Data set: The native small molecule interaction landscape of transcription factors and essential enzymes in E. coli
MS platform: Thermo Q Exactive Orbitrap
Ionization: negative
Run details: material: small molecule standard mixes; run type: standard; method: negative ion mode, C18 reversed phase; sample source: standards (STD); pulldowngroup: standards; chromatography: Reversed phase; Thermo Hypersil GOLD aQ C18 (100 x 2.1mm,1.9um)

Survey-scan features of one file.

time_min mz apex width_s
1.19 190.930 7.3e3 27
1.19 364.001 7.1e3 9
1.19 440.810 6.0e3 20
1.21 232.937 7.1e3 17
1.21 352.900 6.3e3 8
1.22 194.905 8.8e3 28
1.22 456.787 5.9e3 18
1.24 238.987 1.7e4 6
1.24 223.010 1.1e4 4
1.24 259.022 9.8e3 39
1.24 307.049 6.2e3 8
1.24 356.920 6.0e3 9
1.26 396.047 1.1e5 8
1.26 350.042 9.3e4 8
1.26 322.047 5.8e4 8
1.26 326.056 4.8e4 8
1.26 334.064 4.2e4 6
1.26 479.999 2.7e4 8
1.26 452.005 2.4e4 8
1.26 424.010 2.4e4 6
1.26 306.069 2.0e4 6
1.26 526.005 1.8e4 6
1.26 380.070 1.7e4 6
1.26 533.186 1.6e4 4
1.26 464.021 1.2e4 7
1.26 459.163 1.1e4 6
1.26 278.942 1.1e4 30
1.26 288.071 1.0e4 7
1.26 408.032 9.7e3 4
1.26 356.029 9.6e3 16
1.26 236.010 9.5e3 4
1.26 217.999 8.2e3 6
1.26 201.076 5.5e3 12
1.26 191.107 5.3e3 16
1.28 248.024 1.1e5 14
1.28 377.982 3.5e4 13
1.28 330.098 2.8e4 11
1.28 349.987 2.6e4 17
1.28 437.086 2.4e4 20
1.28 173.957 1.9e4 102
1.28 396.015 1.8e4 9
1.28 303.062 1.7e4 17
1.28 232.046 1.7e4 12
1.28 262.039 1.5e4 14
1.28 156.942 1.3e4 75
1.28 165.018 1.1e4 58
1.28 155.946 1.0e4 71
1.28 380.037 9.7e3 6
1.28 340.013 8.8e3 4
1.28 310.024 7.6e3 18
1.28 316.011 7.5e3 12
1.28 193.062 7.2e3 8
1.28 275.056 6.9e3 24
1.28 182.954 6.2e3 14
1.28 286.906 5.9e3 19
1.28 256.922 5.8e3 12
1.30 260.041 4.6e4 18
1.30 362.004 1.7e4 14
1.30 334.010 1.7e4 16
1.30 372.007 1.3e4 20
1.30 265.990 1.3e4 13
1.30 214.926 9.1e3 33
1.30 288.016 8.0e3 7
1.30 245.103 6.6e3 20
1.32 321.992 2.2e4 16
1.32 326.001 2.0e4 18
1.32 306.014 1.3e4 13
1.32 336.007 1.0e4 9
1.34 173.103 4.3e4 57
1.34 256.891 1.0e4 10
1.34 229.062 6.8e3 14
1.35 164.998 6.2e3 10
1.37 430.822 6.8e3 19
1.37 590.793 6.7e3 12
1.39 240.030 1.3e4 38
1.39 242.930 7.3e3 27
1.41 221.932 9.3e3 10
1.41 259.061 6.7e3 6
1.43 257.057 1.1e4 54
1.45 176.071 3.0e4 4
1.45 219.066 6.6e3 11
1.46 177.018 2.8e4 7
1.46 387.014 6.1e3 6
1.48 303.084 8.2e4 7
1.48 421.024 5.4e4 7
1.48 449.019 5.1e4 7
1.48 393.029 3.7e4 8
1.48 349.089 3.7e4 7
1.48 369.043 3.6e4 8
1.48 353.066 3.4e4 8
1.48 365.034 3.3e4 7
1.48 349.057 2.8e4 7
1.48 405.047 2.7e4 8
1.48 433.042 2.5e4 7
1.48 236.106 2.0e4 8
1.48 309.032 2.0e4 8
1.48 358.840 2.0e4 76
1.48 495.024 1.8e4 8
1.48 509.172 1.5e4 4
1.48 191.118 1.4e4 10
1.48 257.091 1.3e4 8
1.48 399.071 1.2e4 4
1.48 359.054 1.1e4 4
1.48 415.049 1.1e4 10
1.48 199.061 1.0e4 40
1.48 331.059 1.0e4 7
1.48 255.088 7.5e3 12
1.48 271.073 7.4e3 16
1.48 383.097 7.1e3 6
1.48 472.820 6.3e3 6
1.50 275.089 3.7e4 7
1.50 377.052 2.7e4 7
1.50 379.050 2.1e4 8
1.50 407.044 1.4e4 6
1.50 196.024 1.1e4 11
1.50 222.004 9.7e3 30
1.52 270.867 5.8e3 12
1.54 187.119 2.7e4 57
1.54 264.899 8.4e3 33
1.54 518.842 6.2e3 8
1.56 164.020 1.7e4 17
1.58 269.049 1.6e4 49
1.58 236.991 1.2e4 38
1.59 278.020 1.2e4 4
1.61 271.065 3.4e4 66
1.61 184.039 3.2e4 7
1.61 441.131 1.5e4 4
1.61 250.026 1.4e4 4
1.61 486.783 1.0e4 20
1.61 301.072 8.4e3 7
1.61 330.898 7.6e3 10
1.61 161.979 7.1e3 11
1.61 286.906 6.8e3 7
1.61 398.868 6.6e3 12
1.63 477.814 1.0e4 9
1.63 590.794 9.5e3 23
1.65 391.571 1.8e4 41
1.65 380.843 1.0e4 22
1.65 416.829 9.7e3 22
1.65 314.885 8.8e3 10
1.65 241.083 7.1e3 11
1.65 238.900 6.8e3 8
1.65 432.822 6.0e3 7
1.67 224.927 1.3e4 73
1.67 598.729 8.1e3 9
1.69 213.076 3.3e4 23
1.69 157.086 3.1e4 96
1.69 217.050 3.0e4 4
1.69 281.045 1.8e4 7
1.69 260.114 1.1e4 11
1.69 430.823 9.3e3 21
1.69 423.872 8.7e3 16
1.69 400.869 7.9e3 9
1.71 344.114 3.2e4 11
1.71 454.811 1.1e4 24
1.71 420.823 1.1e4 45
1.71 440.811 1.0e4 12
1.71 407.880 8.1e3 10
1.71 246.881 8.0e3 6
1.71 356.878 6.3e3 8
1.72 247.061 2.1e4 10
1.72 190.918 1.6e4 93
1.72 229.108 1.4e4 68
1.72 438.816 1.0e4 14
1.72 476.796 8.5e3 30
1.72 442.793 8.5e3 17
1.72 254.918 8.3e3 26
1.72 242.930 8.2e3 19
1.72 470.788 7.9e3 10
1.72 454.827 7.3e3 7
1.72 245.965 6.8e3 13
1.74 215.034 8.9e3 6
1.74 269.212 7.9e3 11
1.76 566.758 1.0e4 29
1.76 228.931 8.2e3 23
1.76 370.891 8.2e3 18
1.76 402.883 8.1e3 16
1.78 154.946 7.8e4 157
1.78 222.930 3.0e4 68
1.78 330.098 2.6e4 12
1.78 337.120 2.2e4 10
1.78 166.934 1.6e4 83
1.78 208.076 1.4e4 10
1.78 580.773 8.6e3 13
1.78 352.848 8.3e3 19
1.78 247.963 7.9e3 15
1.80 372.109 7.7e4 19
1.80 242.872 1.1e4 73
1.80 452.777 9.6e3 12
1.80 326.971 9.5e3 12
1.80 460.818 8.3e3 19
1.82 280.998 7.1e4 20
1.82 210.924 1.9e4 89
1.82 430.992 1.3e4 7
1.82 398.854 9.0e3 14
1.82 375.923 8.4e3 25
1.82 436.872 6.9e3 9
1.83 265.020 1.9e4 19
1.83 209.093 1.8e4 10
1.83 410.955 1.0e4 9
1.83 167.070 9.2e3 11
1.83 225.008 9.1e3 14
1.83 430.845 8.0e3 9
1.83 372.874 7.9e3 27
1.83 198.931 7.1e3 51
1.85 317.004 4.0e4 10
1.85 244.079 2.7e4 11
1.85 387.022 2.6e4 8
1.85 318.079 2.0e4 14
1.85 410.063 1.9e4 20
1.85 330.061 1.7e4 68
1.85 234.992 1.7e4 17
1.85 280.105 1.6e4 13
1.85 301.027 1.1e4 7
1.85 273.041 1.0e4 7
1.85 197.092 1.0e4 9
1.85 435.006 9.7e3 4
1.85 285.058 9.7e3 10
1.85 386.853 9.7e3 22
1.85 463.001 9.2e3 4
1.85 379.012 7.9e3 4
1.87 316.082 7.3e4 12
1.87 428.996 6.9e4 11
1.87 283.060 4.6e4 11
1.87 441.013 4.4e4 10
1.87 200.074 3.8e4 11
1.87 385.024 2.6e4 10
1.87 364.058 2.4e4 15
1.87 525.116 1.9e4 7
1.87 319.001 1.6e4 8
1.87 166.086 1.4e4 8
1.87 357.061 1.3e4 15
1.87 373.039 1.2e4 7
1.87 316.508 9.0e3 7
1.87 247.005 6.9e3 8
1.89 456.991 8.8e4 11
1.89 377.016 7.9e4 10
1.89 401.001 6.7e4 11
1.89 326.111 6.3e4 15
1.89 361.038 4.0e4 11
1.89 265.063 3.8e4 11
1.89 373.006 3.4e4 11
1.89 413.019 3.1e4 12
1.89 357.029 2.6e4 10
1.89 267.066 2.4e4 14
1.89 415.015 1.7e4 13
1.89 331.026 1.7e4 10
1.89 474.969 1.4e4 7
1.89 432.973 1.3e4 8
1.89 199.090 1.2e4 10
1.89 183.029 1.1e4 8
1.89 330.981 8.8e3 18
1.89 432.992 8.7e3 8
1.91 275.053 3.6e4 6
1.91 336.063 2.1e4 22
1.91 206.009 1.7e4 10
1.91 226.902 1.6e4 68
1.91 364.950 1.4e4 19
1.91 236.991 1.1e4 8
1.91 412.104 1.1e4 8
1.91 348.080 1.0e4 8
1.91 340.072 1.0e4 8
1.91 358.857 9.5e3 9
1.91 206.997 8.7e3 12
1.91 268.949 8.5e3 10
1.93 253.003 3.3e4 20
1.93 328.119 3.1e4 18
1.93 354.966 1.5e4 20
1.93 370.876 1.1e4 21
1.93 192.950 1.0e4 62
1.94 418.808 1.2e4 50
1.94 514.778 8.4e3 8
1.96 382.093 3.3e4 40
1.96 324.940 9.5e3 4
1.96 452.779 9.4e3 14
1.96 255.033 7.4e3 9
1.98 266.082 1.2e4 12
1.98 416.830 1.1e4 20
1.98 432.839 9.2e3 8
1.98 482.822 9.1e3 7
1.98 456.809 8.9e3 10
1.98 394.826 8.2e3 12
1.98 232.924 6.8e3 4
2.00 328.083 3.6e4 4
2.00 330.098 2.8e4 6
2.04 259.061 3.1e4 6
2.04 198.939 2.6e4 138
2.04 358.893 1.4e4 66
2.04 402.830 1.2e4 53
2.04 254.934 1.2e4 55
2.04 476.797 1.0e4 18
2.04 388.832 9.9e3 17
2.04 556.806 9.7e3 12
2.04 250.913 8.7e3 16
2.04 230.985 8.5e3 10
2.04 230.948 8.5e3 12
2.06 162.977 2.4e4 84
2.06 298.874 2.1e4 68
2.06 238.907 1.9e4 74
2.06 268.949 7.8e3 12
2.06 207.953 7.2e3 10
2.07 215.034 9.5e4 7
2.07 164.938 7.8e4 108
2.07 194.930 3.0e4 98
2.07 247.061 2.1e4 6
2.07 268.898 1.9e4 65
2.07 187.039 1.7e4 4
2.07 326.102 1.6e4 12
2.07 254.918 1.4e4 35
2.07 300.870 1.2e4 58
2.07 177.957 1.0e4 79
2.07 430.825 9.8e3 18
2.07 458.841 9.4e3 11
2.07 200.936 8.6e3 68
2.09 266.902 3.8e4 88
2.09 353.114 1.8e4 18
2.09 260.922 1.2e4 79
2.09 488.812 9.5e3 9
2.09 339.887 8.2e3 9
2.09 281.896 7.9e3 11
2.09 204.934 7.8e3 11
2.09 344.835 6.9e3 9
2.13 168.948 4.7e4 94
2.13 383.860 7.3e3 7
2.15 210.904 2.6e4 107
2.15 247.005 1.1e4 20
2.15 418.861 9.4e3 21
2.15 175.085 8.4e3 20
2.17 250.925 2.8e4 64
2.17 303.008 2.2e4 32
2.17 343.020 1.9e4 37
2.17 372.875 1.1e4 25
2.17 514.777 1.1e4 8
2.17 331.046 9.6e3 4
2.17 270.867 8.3e3 9
2.17 213.113 7.5e3 9
2.17 496.804 6.8e3 11
2.18 182.905 2.1e4 75
2.18 212.937 1.4e4 89
2.18 240.903 1.2e4 63
2.18 295.947 1.1e4 47
2.18 352.848 1.1e4 21
2.18 328.902 1.1e4 50
2.18 426.832 1.1e4 6
2.18 258.943 1.0e4 57
2.20 317.023 2.1e4 34
2.20 258.038 1.9e4 39
2.20 186.914 1.6e4 93
2.22 213.061 2.6e4 45
2.22 291.039 2.0e4 48
2.22 486.783 1.1e4 22
2.22 500.816 9.3e3 13
2.22 400.870 9.0e3 18
2.24 328.865 2.1e4 75
2.24 474.798 1.2e4 13
2.24 482.823 9.8e3 10
2.24 540.811 9.8e3 20
2.24 200.129 9.6e3 14
2.26 229.039 9.4e4 51
2.26 224.906 7.1e4 113
2.26 307.017 4.8e4 43
2.26 241.057 3.5e4 45
2.26 386.835 3.5e4 95
2.26 228.915 2.9e4 109
2.26 252.923 2.9e4 54
2.26 426.815 1.6e4 48
2.26 208.911 1.2e4 12
2.26 250.939 1.2e4 21
2.26 321.032 1.2e4 20
2.28 217.050 5.8e4 6
2.28 358.997 4.2e4 45
2.28 243.055 3.4e4 47
2.28 236.945 2.0e4 55
2.28 315.025 1.7e4 38
2.28 371.015 1.2e4 40
2.28 412.870 9.8e3 14
2.28 289.072 8.1e3 9
2.28 196.926 7.5e3 8
2.30 386.992 2.5e4 51
2.30 342.896 1.4e4 48
2.30 167.034 1.1e4 91
2.30 424.854 9.2e3 13
2.30 378.917 7.7e3 12
2.31 236.096 7.1e4 12
2.31 331.003 3.8e4 51
2.31 412.817 1.5e4 19
2.31 346.856 1.4e4 45
2.31 356.879 1.3e4 18
2.31 342.863 1.2e4 61
2.33 336.088 1.0e5 6
2.33 380.078 9.1e4 6
2.33 176.956 7.7e4 106
2.33 316.898 1.2e4 58
2.33 510.769 1.1e4 21
2.33 176.992 1.1e4 28
2.33 222.918 1.0e4 48
2.33 200.989 8.9e3 11
2.35 302.884 1.5e4 85
2.35 236.906 1.3e4 38
2.35 482.841 1.2e4 13
